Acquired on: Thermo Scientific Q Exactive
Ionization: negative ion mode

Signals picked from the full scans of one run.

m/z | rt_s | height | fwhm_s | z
325.185 | 119 | 9.7e5 | 10 | 1
311.169 | 119 | 9.6e5 | 11 | 1
339.200 | 119 | 5.2e5 | 11 | 1
246.008 | 134 | 6.3e5 | 6 | 1
327.233 | 136 | 5.0e5 | 5 | 1
248.024 | 138 | 4.4e6 | 7 | 1
303.233 | 138 | 1.0e6 | 6 | 1
283.264 | 139 | 3.8e7 | 5 | 1
281.249 | 140 | 2.8e6 | 6 | 1
269.249 | 140 | 4.8e5 | 6 | 1
279.233 | 141 | 1.4e6 | 5 | 1
388.156 | 141 | 5.1e5 | 8 | 1
255.233 | 142 | 4.5e7 | 5 | 1
241.218 | 143 | 6.0e5 | 5 | 1
627.521 | 144 | 1.6e6 | 8 | 1
695.313 | 144 | 1.5e6 | 7 | 1
299.202 | 144 | 7.8e5 | 6 | 1
227.202 | 144 | 1.7e6 | 6 | 1
655.552 | 146 | 7.3e5 | 8 | 1
199.170 | 148 | 7.5e5 | 6 | 1
205.160 | 149 | 2.1e6 | 5 | 1
129.056 | 150 | 1.0e6 | 11 | -
106.041 | 150 | 9.8e5 | 2 | -
417.047 | 150 | 5.9e5 | 2 | -
313.079 | 151 | 7.4e5 | 4 | 1
165.041 | 151 | 6.5e5 | 8 | 1
283.080 | 151 | 6.4e5 | 7 | 1
78.919 | 151 | 4.7e6 | 2 | -
420.250 | 151 | 1.1e6 | 5 | 1
403.307 | 152 | 1.1e7 | 8 | 1
445.353 | 152 | 3.5e6 | 7 | 1
417.052 | 152 | 2.3e6 | 3 | 1
374.245 | 152 | 2.3e7 | 7 | 1
434.266 | 152 | 1.8e7 | 7 | 1
417.596 | 152 | 2.6e6 | 3 | 1
437.240 | 152 | 2.3e6 | 8 | 1
110.976 | 152 | 1.2e6 | 11 | -
417.322 | 153 | 3.2e8 | 8 | 1
437.227 | 153 | 3.8e6 | 6 | 1
357.301 | 153 | 1.2e6 | 8 | 1
454.171 | 153 | 1.1e6 | 5 | 1
723.596 | 153 | 8.2e5 | 6 | -
404.302 | 153 | 6.0e5 | 6 | 1
283.264 | 154 | 3.1e7 | 8 | 1
420.297 | 154 | 3.3e6 | 7 | -
417.047 | 154 | 2.3e6 | 4 | 1
417.591 | 154 | 2.1e6 | 6 | 1
410.222 | 154 | 8.9e5 | 7 | 1
298.943 | 154 | 6.7e5 | 3 | -
80.917 | 154 | 1.7e7 | 8 | -
78.919 | 154 | 1.4e7 | 8 | -
223.028 | 154 | 7.8e5 | 7 | -
695.564 | 155 | 2.0e6 | 5 | 1
329.270 | 155 | 1.2e6 | 8 | -
239.060 | 155 | 1.2e6 | 7 | -
401.291 | 155 | 4.4e5 | 10 | 1
389.291 | 155 | 5.2e8 | 8 | 1
255.233 | 155 | 3.4e7 | 9 | 1
393.278 | 155 | 7.8e6 | 7 | 1
365.247 | 155 | 5.1e6 | 7 | 1
389.537 | 155 | 4.3e6 | 7 | 1
392.266 | 155 | 2.0e6 | 7 | 1
411.194 | 155 | 1.9e6 | 7 | 1
667.532 | 155 | 1.6e6 | 5 | 1
421.300 | 155 | 8.1e5 | 8 | -
376.271 | 155 | 7.6e5 | 8 | -
429.195 | 155 | 5.1e5 | 7 | -
694.568 | 155 | 4.7e5 | 6 | -
389.534 | 156 | 3.7e6 | 4 | 1
389.043 | 156 | 3.5e6 | 3 | 1
409.196 | 156 | 1.7e6 | 7 | 1
155.002 | 156 | 1.7e6 | 86 | -
119.017 | 156 | 1.1e6 | 4 | -
146.966 | 156 | 9.2e5 | 7 | -
390.538 | 156 | 8.8e5 | 5 | 1
390.046 | 156 | 8.5e5 | 5 | 1
389.047 | 156 | 4.2e6 | 6 | 1
375.276 | 157 | 1.2e7 | 9 | 1
361.260 | 158 | 9.7e6 | 6 | 1
431.301 | 158 | 1.3e6 | 6 | 1
227.202 | 158 | 5.4e5 | 10 | 1
473.218 | 159 | 3.3e6 | 6 | 1
89.024 | 159 | 2.2e6 | 59 | -
158.061 | 159 | 1.3e6 | 9 | -
433.317 | 160 | 7.2e5 | 6 | 1
115.921 | 161 | 5.4e5 | 13 | -
389.042 | 161 | 4.5e5 | 4 | -
135.045 | 163 | 5.3e5 | 12 | 1
116.929 | 163 | 4.7e5 | 13 | -
174.056 | 164 | 4.7e5 | 6 | 1
144.045 | 166 | 2.4e6 | 5 | 1
172.958 | 166 | 4.9e5 | 18 | -
463.328 | 167 | 6.9e5 | 5 | 1
146.025 | 168 | 4.4e5 | 7 | 1
345.088 | 173 | 6.1e5 | 10 | -
365.247 | 175 | 4.4e5 | 5 | 1
136.892 | 178 | 1.1e6 | 10 | -
134.895 | 178 | 3.7e6 | 10 | -
92.928 | 178 | 1.7e6 | 14 | -
94.925 | 178 | 1.2e6 | 13 | -
159.056 | 178 | 7.5e5 | 4 | 1
135.895 | 178 | 4.4e5 | 10 | 1
96.970 | 179 | 8.5e5 | 13 | -
208.935 | 181 | 2.4e6 | 15 | -
210.932 | 181 | 9.9e5 | 15 | -
105.989 | 182 | 4.6e5 | 43 | -
141.017 | 184 | 1.9e6 | 22 | 1
112.052 | 191 | 1.7e6 | 84 | -
119.017 | 192 | 1.3e6 | 51 | -
157.998 | 192 | 4.4e5 | 2 | -
83.025 | 195 | 4.6e5 | 69 | 1
76.970 | 195 | 4.9e5 | 59 | -
86.000 | 197 | 2.4e6 | 29 | -
158.124 | 198 | 8.5e5 | 4 | 1
138.020 | 199 | 4.9e5 | 78 | 1
106.041 | 201 | 4.4e5 | 5 | -
155.062 | 202 | 1.1e6 | 21 | 1
158.061 | 203 | 8.0e7 | 24 | 1
144.045 | 205 | 1.6e7 | 23 | 1
130.066 | 205 | 3.1e6 | 24 | 1
157.998 | 205 | 9.9e5 | 11 | -
160.068 | 205 | 4.5e5 | 22 | -
129.056 | 206 | 1.6e6 | 23 | -
158.124 | 206 | 1.0e6 | 11 | -
283.264 | 207 | 6.7e6 | 21 | 1
281.249 | 209 | 1.3e6 | 45 | 1
126.905 | 209 | 5.9e5 | 63 | -
158.126 | 210 | 4.8e5 | 4 | -
158.124 | 211 | 8.2e5 | 4 | -
253.218 | 212 | 9.6e5 | 37 | 1
255.233 | 214 | 1.4e7 | 21 | 1
158.125 | 214 | 6.0e5 | 4 | -
293.176 | 216 | 5.3e5 | 16 | 1
157.998 | 216 | 6.2e5 | 4 | -
241.217 | 218 | 8.6e5 | 32 | 1
106.041 | 219 | 4.8e5 | 2 | -
213.052 | 220 | 8.9e5 | 27 | -
227.202 | 222 | 1.4e6 | 24 | -
199.170 | 229 | 1.2e6 | 18 | 1
160.040 | 235 | 8.8e5 | 50 | 1
135.045 | 236 | 7.3e5 | 20 | 1
265.148 | 239 | 6.4e5 | 20 | 1
311.169 | 240 | 1.5e6 | 18 | 1
325.185 | 240 | 1.2e6 | 18 | 1
339.200 | 240 | 7.7e5 | 18 | 1
298.943 | 240 | 7.5e5 | 20 | 1
297.153 | 240 | 7.1e5 | 17 | 1
163.076 | 241 | 4.7e5 | 7 | 1
345.088 | 242 | 1.5e6 | 8 | 1
87.009 | 242 | 7.6e5 | 8 | -
169.098 | 242 | 7.6e5 | 6 | 1
333.092 | 242 | 6.2e5 | 6 | 1
142.087 | 242 | 4.6e5 | 6 | -
174.056 | 244 | 2.0e6 | 6 | 1
190.051 | 244 | 1.8e6 | 6 | 1
172.041 | 244 | 1.2e6 | 6 | 1
218.046 | 244 | 9.6e5 | 6 | -
157.123 | 244 | 9.4e5 | 29 | 1
171.056 | 244 | 4.5e5 | 31 | 1
195.976 | 245 | 2.2e6 | 9 | -
241.073 | 245 | 2.1e6 | 7 | 1
142.973 | 245 | 2.1e6 | 9 | -
140.976 | 245 | 2.1e6 | 9 | -
193.979 | 245 | 1.6e6 | 9 | -
197.973 | 245 | 1.0e6 | 9 | -
152.035 | 245 | 7.8e5 | 9 | 1
87.973 | 245 | 7.7e5 | 9 | -
144.970 | 245 | 6.4e5 | 9 | -
182.046 | 245 | 6.2e5 | 7 | -
89.970 | 245 | 6.1e5 | 9 | -
145.041 | 245 | 5.5e5 | 6 | -
766.541 | 245 | 4.9e5 | 7 | -
95.025 | 247 | 5.2e6 | 6 | 1
115.076 | 247 | 7.4e5 | 49 | 1
265.075 | 247 | 6.7e5 | 9 | -
94.981 | 251 | 1.9e6 | 25 | -
134.895 | 251 | 1.5e6 | 16 | -
119.017 | 251 | 6.1e5 | 44 | -
136.892 | 251 | 4.8e5 | 18 | -
155.002 | 253 | 1.2e6 | 59 | 1
141.017 | 253 | 4.9e5 | 53 | 1
330.919 | 255 | 4.5e5 | 15 | 1
121.041 | 257 | 1.7e6 | 7 | 1
96.970 | 257 | 6.2e5 | 59 | -
329.483 | 335 | 9.6e5 | 52 | -
106.041 | 371 | 4.6e5 | 4 | -
150.056 | 377 | 3.4e6 | 43 | -
166.051 | 377 | 8.3e5 | 47 | -
122.061 | 378 | 5.3e5 | 41 | -
204.043 | 380 | 2.1e6 | 44 | 1
168.067 | 381 | 8.7e6 | 44 | 1
138.056 | 381 | 6.2e5 | 44 | 1
201.055 | 397 | 5.0e5 | 21 | -
498.325 | 418 | 7.9e5 | 18 | 1
489.492 | 418 | 7.4e5 | 33 | -
437.487 | 418 | 5.8e5 | 18 | -
384.484 | 418 | 4.9e5 | 50 | -
836.010 | 418 | 4.6e5 | 71 | 1
140.976 | 420 | 1.1e7 | 54 | -
70.946 | 420 | 7.5e6 | 54 | -
72.943 | 420 | 6.3e6 | 41 | -
89.970 | 420 | 4.4e6 | 47 | -
356.983 | 420 | 2.1e6 | 44 | -
125.946 | 420 | 2.0e6 | 44 | -
328.485 | 420 | 2.0e6 | 50 | -
355.985 | 420 | 1.8e6 | 43 | -
462.990 | 420 | 1.7e6 | 43 | 1
246.983 | 420 | 1.4e6 | 33 | -
409.987 | 420 | 1.3e6 | 31 | 1
108.920 | 420 | 1.3e6 | 44 | -
74.940 | 420 | 1.2e6 | 41 | -
299.986 | 420 | 1.1e6 | 33 | -
331.480 | 420 | 1.0e6 | 33 | -
199.970 | 420 | 9.8e5 | 50 | -
407.990 | 420 | 9.5e5 | 18 | -
460.993 | 420 | 9.1e5 | 44 | -
358.981 | 420 | 8.4e5 | 20 | -
382.487 | 420 | 8.2e5 | 38 | -
353.988 | 420 | 7.7e5 | 18 | -
383.485 | 420 | 7.7e5 | 43 | -
515.993 | 420 | 7.5e5 | 18 | 1
461.991 | 420 | 7.4e5 | 34 | -
498.991 | 420 | 7.3e5 | 34 | -
408.988 | 420 | 6.7e5 | 31 | -
490.490 | 420 | 6.4e5 | 31 | -
695.334 | 420 | 6.2e5 | 18 | 1
694.668 | 420 | 6.2e5 | 30 | -
497.660 | 420 | 5.4e5 | 31 | -
381.488 | 420 | 5.4e5 | 31 | -
488.493 | 420 | 5.3e5 | 27 | -
694.003 | 420 | 5.3e5 | 31 | 1
436.488 | 420 | 5.1e5 | 50 | -
332.479 | 420 | 5.0e5 | 43 | -
435.490 | 420 | 4.8e5 | 44 | -
696.665 | 420 | 4.7e5 | 31 | -
693.337 | 420 | 4.6e5 | 18 | -
252.974 | 420 | 4.5e5 | 24 | -
142.973 | 421 | 1.0e7 | 56 | -
195.976 | 421 | 9.1e6 | 54 | -
193.979 | 421 | 7.0e6 | 70 | -
87.973 | 421 | 6.3e6 | 48 | -
197.973 | 421 | 4.4e6 | 56 | -
144.970 | 421 | 3.4e6 | 56 | -
301.983 | 421 | 2.5e6 | 28 | -
329.483 | 421 | 2.3e6 | 38 | -
248.980 | 421 | 2.3e6 | 50 | -
123.949 | 421 | 2.2e6 | 41 | -
303.980 | 421 | 2.0e6 | 44 | -
330.482 | 421 | 1.9e6 | 50 | -
354.986 | 421 | 1.9e6 | 61 | -
250.977 | 421 | 1.5e6 | 40 | -
106.923 | 421 | 1.3e6 | 43 | -
164.012 | 421 | 1.0e6 | 10 | -
357.982 | 421 | 9.5e5 | 51 | -
327.486 | 421 | 8.7e5 | 76 | -
91.967 | 421 | 7.5e5 | 48 | -
305.977 | 421 | 7.2e5 | 44 | -
499.657 | 421 | 6.0e5 | 40 | -
838.007 | 421 | 5.9e5 | 43 | 1
491.489 | 421 | 5.0e5 | 48 | -
128.035 | 423 | 2.9e7 | 16 | 1
117.019 | 423 | 2.7e7 | 13 | 1
131.035 | 423 | 3.4e6 | 16 | 1
102.020 | 423 | 1.9e6 | 18 | 1
145.051 | 423 | 1.7e6 | 18 | 1
105.019 | 423 | 1.3e6 | 14 | -
99.009 | 423 | 4.9e5 | 11 | -
73.029 | 424 | 2.3e6 | 20 | 1
112.999 | 424 | 7.6e5 | 23 | -
101.024 | 425 | 3.4e6 | 8 | 1
187.098 | 425 | 3.3e6 | 21 | 1
173.082 | 425 | 1.9e6 | 23 | 1
88.004 | 425 | 1.7e6 | 21 | 1
116.035 | 425 | 1.6e6 | 26 | 1
159.066 | 425 | 1.5e6 | 23 | 1
89.024 | 427 | 1.5e7 | 49 | 1
92.928 | 427 | 3.0e6 | 21 | -
75.009 | 427 | 2.3e6 | 39 | -
94.925 | 427 | 2.0e6 | 21 | -
87.045 | 427 | 5.9e5 | 52 | -
98.025 | 427 | 4.5e5 | 47 | -
87.009 | 428 | 9.4e5 | 43 | -
112.986 | 428 | 4.7e5 | 113 | -
204.043 | 430 | 1.1e6 | 10 | 1
166.051 | 430 | 6.0e5 | 14 | 1
330.919 | 430 | 5.0e5 | 10 | 1
164.035 | 430 | 4.8e5 | 7 | -
116.973 | 430 | 4.5e5 | 71 | -
219.037 | 431 | 6.2e6 | 16 | -
134.895 | 431 | 3.3e6 | 26 | -
221.034 | 431 | 2.1e6 | 14 | -
190.037 | 431 | 1.2e6 | 11 | 1
134.047 | 431 | 8.9e5 | 95 | 1
234.048 | 431 | 8.4e5 | 13 | -
96.970 | 431 | 7.1e5 | 29 | -
218.034 | 431 | 5.3e5 | 14 | -
155.911 | 431 | 4.4e5 | 7 | -
182.930 | 433 | 7.5e5 | 9 | 1
183.061 | 433 | 7.0e5 | 37 | -
101.061 | 433 | 4.5e5 | 101 | -
136.892 | 434 | 1.1e6 | 24 | -
208.935 | 434 | 1.0e6 | 20 | -
281.249 | 434 | 9.3e5 | 133 | 1
118.041 | 434 | 8.0e5 | 37 | -
138.020 | 434 | 5.4e5 | 74 | -
115.040 | 434 | 5.1e5 | 109 | -
209.949 | 434 | 4.4e5 | 9 | 1
255.233 | 435 | 3.3e6 | 137 | 1
283.264 | 435 | 1.8e6 | 134 | 1
115.076 | 435 | 5.5e5 | 109 | -
279.233 | 435 | 5.0e5 | 115 | 1
126.905 | 437 | 5.0e5 | 92 | -
136.052 | 437 | 4.9e5 | 36 | -
279.039 | 441 | 1.3e6 | 9 | 1
243.062 | 441 | 4.6e5 | 9 | 1
142.051 | 443 | 6.2e5 | 39 | -
157.123 | 444 | 5.9e5 | 372 | 1
143.108 | 444 | 4.6e5 | 108 | -
179.038 | 450 | 4.4e5 | 92 | -
157.037 | 463 | 6.6e5 | 9 | 1
103.040 | 466 | 8.1e6 | 13 | 1
218.001 | 495 | 4.5e5 | 13 | 1
218.103 | 498 | 4.4e7 | 10 | 1
281.099 | 498 | 2.9e6 | 10 | 1
437.214 | 498 | 1.8e6 | 7 | 1
254.080 | 498 | 1.2e6 | 9 | 1
146.082 | 498 | 8.7e5 | 10 | 1
300.107 | 498 | 5.2e5 | 11 | 1
88.040 | 498 | 5.0e5 | 16 | -
144.103 | 499 | 5.9e5 | 13 | 1
285.086 | 518 | 4.7e5 | 14 | 1
203.083 | 519 | 2.3e7 | 13 | 1
164.004 | 519 | 2.2e6 | 6 | 1
164.138 | 519 | 2.0e6 | 4 | 1
116.051 | 519 | 1.3e6 | 14 | 1
260.060 | 519 | 4.7e5 | 16 | -
146.966 | 520 | 1.4e6 | 89 | -
190.037 | 520 | 1.3e6 | 21 | 1
165.069 | 520 | 7.3e5 | 14 | 1
164.072 | 522 | 2.0e8 | 14 | 1
147.045 | 522 | 8.7e6 | 14 | 1
246.075 | 522 | 2.3e6 | 17 | 1
351.133 | 522 | 7.8e5 | 11 | 1
340.034 | 522 | 5.8e5 | 17 | 1
123.902 | 523 | 8.3e5 | 16 | -
132.868 | 523 | 5.6e5 | 18 | -
204.064 | 523 | 4.4e5 | 18 | 1
164.005 | 529 | 1.5e6 | 10 | -
83.025 | 530 | 5.8e5 | 121 | -
112.052 | 533 | 1.3e6 | 224 | -
134.047 | 533 | 6.4e5 | 39 | 1
115.070 | 533 | 5.7e5 | 25 | 1
306.050 | 545 | 6.1e5 | 14 | 1
170.080 | 545 | 6.1e5 | 15 | 1
130.087 | 546 | 5.5e8 | 14 | 1
212.090 | 546 | 4.0e6 | 15 | 1
131.084 | 546 | 2.0e6 | 15 | 1
283.164 | 546 | 1.7e6 | 10 | 1
226.075 | 546 | 9.5e5 | 14 | 1
261.182 | 546 | 9.0e5 | 10 | 1
377.123 | 546 | 5.4e5 | 10 | 1
288.077 | 546 | 4.7e5 | 17 | -
130.135 | 552 | 6.4e6 | 6 | 1
83.025 | 560 | 5.7e5 | 20 | -
134.047 | 564 | 4.6e5 | 125 | -
134.895 | 566 | 7.6e5 | 17 | -
87.009 | 573 | 4.5e5 | 45 | -
130.070 | 574 | 4.5e5 | 15 | 1
130.104 | 574 | 4.4e5 | 15 | -
261.182 | 575 | 5.8e5 | 11 | 1
170.080 | 575 | 5.6e5 | 17 | 1
130.087 | 577 | 5.0e8 | 15 | 1
212.090 | 577 | 3.4e6 | 17 | 1
119.017 | 577 | 2.0e6 | 20 | -
131.084 | 577 | 1.7e6 | 15 | 1
283.164 | 577 | 1.3e6 | 13 | 1
226.075 | 577 | 7.9e5 | 14 | -
131.042 | 577 | 5.0e5 | 15 | -
306.050 | 577 | 4.6e5 | 17 | 1
130.040 | 582 | 5.1e6 | 11 | -
130.135 | 591 | 1.7e6 | 7 | -
148.044 | 594 | 1.9e7 | 24 | 1
230.047 | 594 | 6.6e5 | 21 | 1
142.020 | 599 | 5.1e5 | 176 | -
115.040 | 599 | 4.6e5 | 79 | -
217.003 | 605 | 3.1e6 | 37 | 1
141.017 | 607 | 1.1e7 | 180 | -
201.026 | 607 | 1.2e6 | 37 | 1
174.992 | 608 | 7.7e5 | 36 | 1
298.161 | 612 | 2.3e6 | 9 | 1
199.969 | 612 | 1.6e6 | 10 | 1
196.062 | 614 | 2.9e6 | 10 | 1
99.006 | 614 | 9.3e5 | 80 | 1
165.019 | 615 | 2.0e6 | 7 | 1
316.117 | 615 | 6.9e5 | 7 | -
187.098 | 615 | 6.6e5 | 9 | 1
149.047 | 615 | 5.0e5 | 16 | -
171.066 | 615 | 4.7e5 | 7 | 1
116.929 | 617 | 2.9e6 | 17 | -
265.083 | 617 | 1.5e6 | 9 | 1
